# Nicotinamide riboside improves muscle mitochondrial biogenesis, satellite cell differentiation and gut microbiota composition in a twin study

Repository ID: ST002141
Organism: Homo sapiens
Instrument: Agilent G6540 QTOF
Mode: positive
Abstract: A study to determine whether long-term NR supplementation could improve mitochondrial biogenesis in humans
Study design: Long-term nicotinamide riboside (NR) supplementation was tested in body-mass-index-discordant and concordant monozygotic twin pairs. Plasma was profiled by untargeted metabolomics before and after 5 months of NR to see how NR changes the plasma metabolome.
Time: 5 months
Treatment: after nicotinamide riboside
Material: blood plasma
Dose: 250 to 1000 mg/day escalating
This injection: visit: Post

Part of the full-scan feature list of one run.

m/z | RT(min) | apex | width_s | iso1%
181.170 | 7.11 | 4.3e2 | 9 | -
257.222 | 7.12 | 5.7e2 | 6 | -
195.149 | 7.12 | 5.1e2 | 5 | -
184.985 | 7.13 | 7.7e2 | 12 | -
377.324 | 7.13 | 5.4e2 | 6 | -
371.212 | 7.14 | 1.5e3 | 2 | -
212.146 | 7.14 | 5.7e2 | 9 | -
116.070 | 7.15 | 1.5e3 | 2 | -
130.097 | 7.15 | 9.4e2 | 2 | -
312.325 | 7.15 | 4.8e2 | 23 | -
384.404 | 7.15 | 4.5e2 | 11 | -
311.313 | 7.16 | 4.6e2 | 31 | -
186.981 | 7.17 | 4.9e2 | 13 | -
571.459 | 7.18 | 4.4e2 | 21 | -
325.200 | 7.18 | 4.3e2 | 13 | -
272.233 | 7.19 | 7.3e2 | 7 | -
368.996 | 7.19 | 6.0e2 | 12 | -
266.223 | 7.19 | 5.3e2 | 8 | -
644.496 | 7.19 | 3.9e2 | 4 | -
227.174 | 7.20 | 6.9e2 | 12 | -
251.184 | 7.20 | 6.4e2 | 3 | -
409.371 | 7.20 | 3.9e2 | 5 | -
104.070 | 7.21 | 1.5e3 | 15 | -
112.040 | 7.21 | 5.7e2 | 12 | -
123.055 | 7.21 | 5.3e2 | 10 | -
137.070 | 7.22 | 3.7e2 | 8 | -
282.280 | 7.22 | 3.7e2 | 4 | -
174.956 | 7.23 | 4.9e2 | 7 | -
178.123 | 7.23 | 4.1e2 | 9 | -
195.185 | 7.24 | 5.8e2 | 6 | -
322.285 | 7.24 | 4.5e2 | 30 | -
665.459 | 7.24 | 4.3e2 | 5 | -
146.080 | 7.24 | 4.0e2 | 4 | -
226.180 | 7.24 | 3.9e2 | 4 | -
149.024 | 7.25 | 5.7e2 | 9 | -
150.127 | 7.26 | 3.9e2 | 6 | -
165.112 | 7.28 | 4.9e2 | 2 | -
158.963 | 7.28 | 4.1e2 | 4 | -
492.117 | 7.28 | 4.0e2 | 2 | -
84.080 | 7.29 | 1.8e3 | 2 | -
129.102 | 7.29 | 1.6e3 | 3 | -
382.379 | 7.29 | 9.4e2 | 29 | -
493.122 | 7.29 | 7.8e2 | 3 | -
212.141 | 7.29 | 5.7e2 | 5 | -
538.539 | 7.29 | 4.1e2 | 7 | -
169.094 | 7.30 | 1.1e3 | 3 | -
347.139 | 7.30 | 1.0e3 | 2 | -
227.174 | 7.30 | 7.8e2 | 8 | -
336.316 | 7.30 | 5.3e2 | 4 | -
469.393 | 7.30 | 4.7e2 | 17 | -
391.340 | 7.30 | 4.3e2 | 8 | -
378.323 | 7.30 | 3.8e2 | 9 | -
152.118 | 7.31 | 8.2e2 | 3 | -
385.351 | 7.31 | 3.7e2 | 4 | -
123.085 | 7.34 | 1.1e3 | 15 | -
708.507 | 7.34 | 5.6e2 | 20 | -
255.157 | 7.34 | 5.0e2 | 5 | -
437.345 | 7.34 | 4.7e2 | 12 | -
70.065 | 7.35 | 1.3e3 | 2 | -
483.413 | 7.35 | 5.2e2 | 7 | -
229.198 | 7.35 | 4.5e2 | 5 | -
439.378 | 7.35 | 3.8e2 | 9 | -
377.327 | 7.36 | 5.8e2 | 14 | -
225.131 | 7.37 | 5.9e2 | 4 | -
137.070 | 7.37 | 4.0e2 | 4 | -
182.985 | 7.38 | 1.6e3 | 15 | -
64.016 | 7.38 | 1.1e3 | 26 | -
266.223 | 7.39 | 5.2e2 | 5 | -
226.181 | 7.39 | 4.4e2 | 16 | -
675.677 | 7.40 | 6.2e2 | 13 | -
195.149 | 7.40 | 3.9e2 | 6 | -
157.134 | 7.41 | 5.0e2 | 22 | -
239.081 | 7.41 | 4.3e2 | 6 | -
123.055 | 7.41 | 3.9e2 | 4 | -
483.407 | 7.42 | 6.1e2 | 29 | -
565.563 | 7.42 | 5.4e2 | 9 | -
428.379 | 7.42 | 4.1e2 | 5 | -
234.999 | 7.42 | 4.1e2 | 10 | -
316.318 | 7.42 | 3.8e2 | 5 | -
364.342 | 7.43 | 6.7e2 | 16 | -
413.265 | 7.43 | 5.3e2 | 17 | -
172.956 | 7.44 | 8.2e2 | 6 | -
664.457 | 7.44 | 7.9e2 | 20 | -
308.294 | 7.44 | 6.4e2 | 29 | -
312.362 | 7.44 | 5.1e2 | 26 | -
112.039 | 7.45 | 5.4e2 | 7 | -
557.444 | 7.45 | 4.6e2 | 9 | -
203.064 | 7.46 | 5.5e2 | 12 | -
316.321 | 7.46 | 4.8e2 | 12 | -
142.947 | 7.46 | 3.9e2 | 6 | -
276.119 | 7.47 | 1.5e3 | 2 | -
658.510 | 7.47 | 5.0e2 | 15 | -
168.119 | 7.47 | 3.9e2 | 5 | -
141.959 | 7.48 | 1.3e3 | 13 | -
139.050 | 7.48 | 4.0e2 | 9 | -
279.159 | 7.49 | 5.3e2 | 31 | -
125.986 | 7.50 | 7.5e2 | 3 | -
229.198 | 7.50 | 7.2e2 | 7 | -
157.171 | 7.51 | 6.3e2 | 10 | -
244.191 | 7.53 | 1.1e3 | 7 | -
145.075 | 7.53 | 6.8e2 | 10 | -
142.096 | 7.53 | 4.8e2 | 9 | -
210.162 | 7.54 | 4.5e2 | 10 | -
227.171 | 7.55 | 7.8e2 | 6 | -
395.355 | 7.55 | 5.6e2 | 7 | -
340.348 | 7.55 | 4.2e2 | 10 | -
355.010 | 7.56 | 1.7e3 | 3 | -
357.009 | 7.56 | 7.9e2 | 4 | -
243.287 | 7.56 | 6.0e2 | 17 | -
165.112 | 7.56 | 5.0e2 | 15 | -
376.992 | 7.56 | 4.8e2 | 2 | -
145.985 | 7.57 | 6.9e2 | 23 | -
123.055 | 7.57 | 4.6e2 | 12 | -
149.023 | 7.58 | 6.6e2 | 12 | -
223.990 | 7.59 | 9.9e2 | 6 | -
350.015 | 7.60 | 1.2e3 | 4 | -
153.033 | 7.60 | 8.8e2 | 4 | -
139.050 | 7.60 | 4.4e2 | 19 | -
239.016 | 7.61 | 1.2e3 | 4 | 26
152.037 | 7.61 | 1.2e3 | 5 | -
112.006 | 7.61 | 5.4e2 | 5 | -
307.005 | 7.61 | 4.7e2 | 6 | -
363.309 | 7.61 | 4.0e2 | 6 | -
333.302 | 7.61 | 3.8e2 | 6 | -
197.989 | 7.62 | 6.0e2 | 4 | -
103.049 | 7.62 | 5.4e2 | 10 | -
141.006 | 7.62 | 5.1e2 | 9 | -
111.009 | 7.63 | 6.0e2 | 5 | -
279.162 | 7.64 | 5.2e2 | 5 | -
350.329 | 7.65 | 9.6e2 | 7 | -
380.341 | 7.65 | 6.0e2 | 8 | -
195.148 | 7.65 | 4.7e2 | 8 | -
358.094 | 7.65 | 4.4e2 | 6 | -
395.359 | 7.65 | 4.3e2 | 6 | -
219.023 | 7.65 | 3.7e2 | 6 | -
199.141 | 7.66 | 5.2e2 | 7 | -
340.351 | 7.66 | 4.0e2 | 10 | -
137.071 | 7.67 | 4.8e2 | 9 | -
371.000 | 7.69 | 1.3e3 | 3 | -
225.130 | 7.69 | 4.8e2 | 15 | -
266.223 | 7.69 | 4.5e2 | 13 | -
114.091 | 7.69 | 4.3e2 | 4 | -
115.087 | 7.69 | 3.8e2 | 5 | -
225.134 | 7.70 | 6.2e2 | 5 | -
235.000 | 7.70 | 4.0e2 | 7 | -
279.158 | 7.72 | 4.5e2 | 27 | -
395.167 | 7.72 | 3.8e2 | 15 | -
336.325 | 7.73 | 6.5e2 | 4 | -
351.330 | 7.74 | 5.6e2 | 6 | -
59.060 | 7.75 | 4.7e2 | 4 | -
312.362 | 7.75 | 4.2e2 | 13 | -
347.016 | 7.76 | 6.0e2 | 15 | -
165.111 | 7.76 | 5.6e2 | 5 | -
428.383 | 7.76 | 3.7e2 | 12 | -
272.235 | 7.78 | 5.4e2 | 12 | -
239.081 | 7.78 | 4.5e2 | 10 | -
570.457 | 7.79 | 8.6e2 | 13 | -
237.232 | 7.80 | 7.7e2 | 9 | -
162.112 | 7.80 | 5.7e2 | 3 | -
378.325 | 7.80 | 4.2e2 | 7 | -
628.496 | 7.80 | 4.0e2 | 20 | -
193.142 | 7.81 | 7.1e2 | 19 | -
208.133 | 7.82 | 6.0e2 | 13 | -
243.288 | 7.82 | 5.8e2 | 5 | -
336.325 | 7.83 | 6.4e2 | 11 | -
395.356 | 7.83 | 4.2e2 | 11 | -
111.055 | 7.84 | 4.6e2 | 16 | -
428.338 | 7.85 | 5.0e2 | 13 | -
147.078 | 7.85 | 4.4e2 | 10 | -
395.359 | 7.86 | 5.5e2 | 6 | -
157.171 | 7.86 | 4.8e2 | 7 | -
257.221 | 7.86 | 3.9e2 | 10 | -
226.158 | 7.87 | 4.3e2 | 6 | -
369.382 | 7.87 | 4.2e2 | 9 | -
123.055 | 7.87 | 3.9e2 | 11 | -
139.122 | 7.88 | 9.5e2 | 13 | -
226.181 | 7.89 | 5.2e2 | 15 | -
147.054 | 7.89 | 4.1e2 | 12 | -
308.293 | 7.91 | 6.3e2 | 20 | -
112.039 | 7.92 | 5.4e2 | 31 | -
229.195 | 7.92 | 5.1e2 | 7 | -
239.148 | 7.92 | 4.4e2 | 15 | -
239.081 | 7.92 | 3.8e2 | 7 | -
565.566 | 7.93 | 6.7e2 | 3 | -
364.341 | 7.93 | 6.1e2 | 15 | -
322.284 | 7.93 | 5.8e2 | 17 | -
59.060 | 7.93 | 4.5e2 | 5 | -
392.918 | 7.93 | 3.9e2 | 5 | -
310.914 | 7.93 | 3.8e2 | 3 | -
227.174 | 7.94 | 9.2e2 | 27 | -
470.882 | 7.94 | 7.4e2 | 2 | -
236.947 | 7.94 | 4.5e2 | 4 | -
382.882 | 7.95 | 1.2e3 | 3 | -
366.910 | 7.95 | 1.1e3 | 3 | -
675.679 | 7.95 | 9.0e2 | 5 | 39
387.837 | 7.95 | 7.5e2 | 4 | -
350.934 | 7.95 | 7.4e2 | 2 | -
202.996 | 7.95 | 6.0e2 | 9 | -
371.865 | 7.95 | 5.7e2 | 3 | -
148.111 | 7.95 | 4.4e2 | 7 | -
276.195 | 7.96 | 9.6e2 | 10 | -
308.915 | 7.96 | 8.5e2 | 4 | -
199.129 | 7.96 | 7.9e2 | 9 | -
243.287 | 7.96 | 6.2e2 | 9 | -
276.965 | 7.96 | 4.2e2 | 4 | -
262.888 | 7.97 | 4.7e2 | 6 | -
103.049 | 7.97 | 3.9e2 | 14 | -
136.051 | 7.97 | 3.7e2 | 11 | -
408.370 | 7.99 | 7.3e2 | 4 | -
234.947 | 7.99 | 6.8e2 | 10 | -
225.132 | 7.99 | 6.5e2 | 13 | -
658.507 | 7.99 | 5.0e2 | 12 | -
147.075 | 7.99 | 4.0e2 | 7 | -
378.324 | 8.00 | 4.3e2 | 10 | -
272.230 | 8.00 | 4.2e2 | 4 | -
312.362 | 8.00 | 4.2e2 | 9 | -
316.320 | 8.01 | 4.7e2 | 40 | -
146.080 | 8.01 | 4.5e2 | 4 | -
210.162 | 8.01 | 3.9e2 | 10 | -
226.160 | 8.03 | 6.6e2 | 18 | -
212.144 | 8.04 | 8.6e2 | 9 | -
708.508 | 8.04 | 6.5e2 | 29 | -
393.290 | 8.04 | 5.6e2 | 9 | -
105.954 | 8.05 | 1.6e3 | 4 | -
336.320 | 8.05 | 7.4e2 | 26 | -
664.456 | 8.06 | 7.4e2 | 38 | -
142.097 | 8.06 | 7.2e2 | 20 | -
123.084 | 8.06 | 5.8e2 | 15 | -
707.488 | 8.06 | 5.3e2 | 20 | -
139.051 | 8.06 | 4.7e2 | 9 | -
322.287 | 8.06 | 4.5e2 | 5 | -
111.055 | 8.07 | 5.6e2 | 8 | -
239.151 | 8.07 | 4.3e2 | 4 | -
453.397 | 8.07 | 3.8e2 | 7 | -
377.328 | 8.10 | 5.4e2 | 9 | -
351.327 | 8.10 | 4.0e2 | 6 | -
308.294 | 8.11 | 5.6e2 | 7 | -
218.980 | 8.12 | 8.3e2 | 4 | -
435.321 | 8.13 | 9.8e2 | 16 | -
644.493 | 8.13 | 4.4e2 | 9 | -
133.075 | 8.13 | 3.9e2 | 8 | -
64.016 | 8.14 | 1.4e3 | 9 | -
516.820 | 8.14 | 5.8e2 | 5 | -
412.860 | 8.14 | 5.8e2 | 4 | -
203.064 | 8.14 | 4.8e2 | 7 | -
188.918 | 8.14 | 4.3e2 | 3 | -
124.038 | 8.14 | 3.9e2 | 5 | -
318.876 | 8.15 | 1.7e3 | 6 | -
359.903 | 8.15 | 1.5e3 | 6 | -
385.901 | 8.15 | 1.2e3 | 3 | -
323.931 | 8.15 | 1.2e3 | 5 | -
84.959 | 8.15 | 1.1e3 | 6 | -
474.834 | 8.15 | 6.9e2 | 4 | -
578.791 | 8.15 | 4.7e2 | 5 | -
620.784 | 8.15 | 4.3e2 | 4 | -
322.286 | 8.15 | 3.8e2 | 6 | -
282.905 | 8.16 | 1.4e3 | 10 | -
344.875 | 8.16 | 1.2e3 | 4 | -
422.834 | 8.16 | 5.7e2 | 4 | -
427.889 | 8.16 | 5.6e2 | 9 | -
391.860 | 8.16 | 4.9e2 | 7 | -
448.835 | 8.17 | 1.4e3 | 4 | -
386.864 | 8.17 | 1.0e3 | 5 | -
527.436 | 8.17 | 5.9e2 | 18 | -
271.915 | 8.17 | 5.1e2 | 8 | -
552.790 | 8.17 | 4.7e2 | 4 | -
364.959 | 8.18 | 5.4e2 | 4 | -
307.913 | 8.18 | 5.0e2 | 15 | -
454.850 | 8.18 | 4.2e2 | 12 | -
350.892 | 8.20 | 5.7e2 | 8 | -
103.050 | 8.21 | 5.8e2 | 5 | -
336.323 | 8.21 | 5.1e2 | 5 | -
162.127 | 8.21 | 4.8e2 | 6 | -
229.200 | 8.21 | 4.5e2 | 12 | -
177.956 | 8.23 | 8.2e2 | 7 | -
218.977 | 8.24 | 1.0e3 | 11 | -
133.076 | 8.24 | 4.2e2 | 7 | -
394.168 | 8.25 | 4.2e2 | 4 | -
199.132 | 8.26 | 7.6e2 | 4 | -
312.361 | 8.26 | 5.3e2 | 7 | -
428.337 | 8.26 | 5.1e2 | 4 | -
571.461 | 8.26 | 3.8e2 | 12 | -
235.001 | 8.27 | 1.3e3 | 42 | -
382.380 | 8.27 | 1.1e3 | 48 | -
218.981 | 8.27 | 8.1e2 | 6 | -
359.901 | 8.27 | 5.8e2 | 7 | -
152.947 | 8.28 | 9.2e2 | 10 | -
136.931 | 8.28 | 6.6e2 | 14 | -
165.113 | 8.28 | 5.4e2 | 42 | -
208.132 | 8.28 | 5.0e2 | 12 | -
393.290 | 8.28 | 4.3e2 | 7 | -
358.367 | 8.28 | 3.9e2 | 15 | -
709.513 | 8.29 | 3.9e2 | 17 | -
469.394 | 8.30 | 5.1e2 | 3 | -
199.142 | 8.30 | 4.9e2 | 8 | -
675.678 | 8.30 | 4.2e2 | 13 | -
377.325 | 8.30 | 3.9e2 | 6 | -
114.065 | 8.30 | 3.8e2 | 9 | -
356.077 | 8.30 | 3.7e2 | 13 | -
437.345 | 8.31 | 6.9e2 | 10 | -
203.065 | 8.31 | 5.2e2 | 2 | -
168.123 | 8.32 | 6.5e2 | 18 | -
211.003 | 8.32 | 5.1e2 | 14 | -
600.469 | 8.32 | 4.1e2 | 9 | -
193.973 | 8.33 | 1.0e3 | 10 | -
239.148 | 8.33 | 6.4e2 | 10 | -
272.234 | 8.33 | 3.7e2 | 10 | -
218.983 | 8.34 | 1.1e3 | 12 | -
282.904 | 8.35 | 9.1e2 | 5 | -
565.567 | 8.35 | 3.9e2 | 10 | -
439.383 | 8.36 | 5.8e2 | 4 | -
424.362 | 8.37 | 8.1e2 | 7 | -
244.192 | 8.37 | 6.5e2 | 18 | -
123.085 | 8.37 | 6.0e2 | 14 | -
614.477 | 8.38 | 9.9e2 | 2 | -
708.511 | 8.38 | 6.0e2 | 12 | -
279.159 | 8.38 | 5.0e2 | 27 | -
308.293 | 8.39 | 4.3e2 | 16 | -
378.982 | 8.40 | 1.4e3 | 3 | -
503.959 | 8.40 | 9.4e2 | 2 | -
437.348 | 8.40 | 6.2e2 | 5 | -
476.954 | 8.40 | 5.3e2 | 3 | -
364.341 | 8.40 | 4.8e2 | 22 | -
195.150 | 8.41 | 3.7e2 | 4 | -
322.286 | 8.42 | 4.6e2 | 10 | -
570.456 | 8.43 | 8.2e2 | 4 | -
111.055 | 8.43 | 5.8e2 | 6 | -
428.336 | 8.43 | 4.8e2 | 18 | -
157.133 | 8.43 | 4.4e2 | 8 | -
413.265 | 8.43 | 4.1e2 | 6 | -
225.131 | 8.44 | 8.3e2 | 13 | -
226.180 | 8.44 | 4.9e2 | 9 | -
157.169 | 8.44 | 4.6e2 | 13 | -
226.159 | 8.47 | 5.7e2 | 18 | -
439.385 | 8.47 | 5.2e2 | 5 | -
145.985 | 8.47 | 4.7e2 | 16 | -
408.368 | 8.49 | 9.0e2 | 7 | -
239.147 | 8.49 | 4.5e2 | 7 | -
354.340 | 8.49 | 3.7e2 | 6 | -
282.906 | 8.51 | 4.4e2 | 8 | -
340.348 | 8.51 | 3.9e2 | 5 | -
142.097 | 8.52 | 5.6e2 | 12 | -
336.323 | 8.53 | 6.1e2 | 18 | -
243.286 | 8.54 | 4.2e2 | 5 | -
112.039 | 8.55 | 3.8e2 | 12 | -
114.091 | 8.56 | 4.0e2 | 6 | -
226.181 | 8.57 | 5.9e2 | 15 | -
208.134 | 8.57 | 5.4e2 | 8 | -
385.349 | 8.57 | 4.6e2 | 4 | -
708.509 | 8.58 | 6.2e2 | 6 | -
145.076 | 8.59 | 4.9e2 | 20 | -
90.935 | 8.59 | 4.7e2 | 17 | -
162.127 | 8.59 | 4.1e2 | 4 | -
171.150 | 8.59 | 4.0e2 | 13 | -
109.076 | 8.60 | 1.1e3 | 23 | -
176.143 | 8.61 | 4.0e2 | 5 | -
336.320 | 8.62 | 7.8e2 | 5 | -
166.122 | 8.62 | 4.3e2 | 5 | -
123.087 | 8.64 | 6.1e2 | 11 | -
322.284 | 8.64 | 5.0e2 | 7 | -
151.035 | 8.64 | 4.4e2 | 13 | -
565.567 | 8.65 | 6.7e2 | 13 | -
316.322 | 8.65 | 5.4e2 | 21 | -
243.286 | 8.65 | 4.9e2 | 3 | -
600.465 | 8.65 | 4.7e2 | 16 | -
165.112 | 8.65 | 4.1e2 | 5 | -
395.357 | 8.66 | 4.9e2 | 21 | -
527.436 | 8.67 | 4.7e2 | 7 | -
333.300 | 8.68 | 4.3e2 | 4 | -
199.131 | 8.69 | 7.3e2 | 12 | -
193.143 | 8.69 | 6.8e2 | 13 | -
512.415 | 8.69 | 6.7e2 | 27 | -
413.266 | 8.69 | 4.5e2 | 7 | -
244.191 | 8.70 | 8.4e2 | 10 | -
398.371 | 8.70 | 4.8e2 | 13 | -
675.676 | 8.72 | 5.0e2 | 18 | -
203.065 | 8.72 | 4.1e2 | 4 | -
308.293 | 8.73 | 4.7e2 | 8 | -
214.916 | 8.73 | 4.7e2 | 5 | -
279.161 | 8.74 | 5.0e2 | 6 | -
218.984 | 8.75 | 1.0e3 | 26 | -
141.958 | 8.75 | 8.9e2 | 4 | -
538.541 | 8.75 | 3.7e2 | 8 | -
483.408 | 8.76 | 5.9e2 | 37 | -
226.179 | 8.76 | 5.5e2 | 8 | -
157.133 | 8.76 | 5.0e2 | 9 | -
211.085 | 8.76 | 4.3e2 | 20 | -
372.347 | 8.76 | 4.0e2 | 11 | -
439.381 | 8.77 | 5.5e2 | 24 | -
679.509 | 8.77 | 4.3e2 | 16 | -
380.337 | 8.78 | 7.5e2 | 13 | -
600.468 | 8.78 | 4.3e2 | 6 | -
239.147 | 8.78 | 3.7e2 | 4 | -
266.223 | 8.79 | 5.1e2 | 4 | -
284.295 | 8.80 | 5.8e2 | 15 | -
393.289 | 8.80 | 4.9e2 | 4 | -
125.070 | 8.80 | 4.6e2 | 4 | -
178.122 | 8.80 | 3.8e2 | 4 | -
336.325 | 8.81 | 7.4e2 | 10 | -
111.055 | 8.81 | 5.5e2 | 6 | -
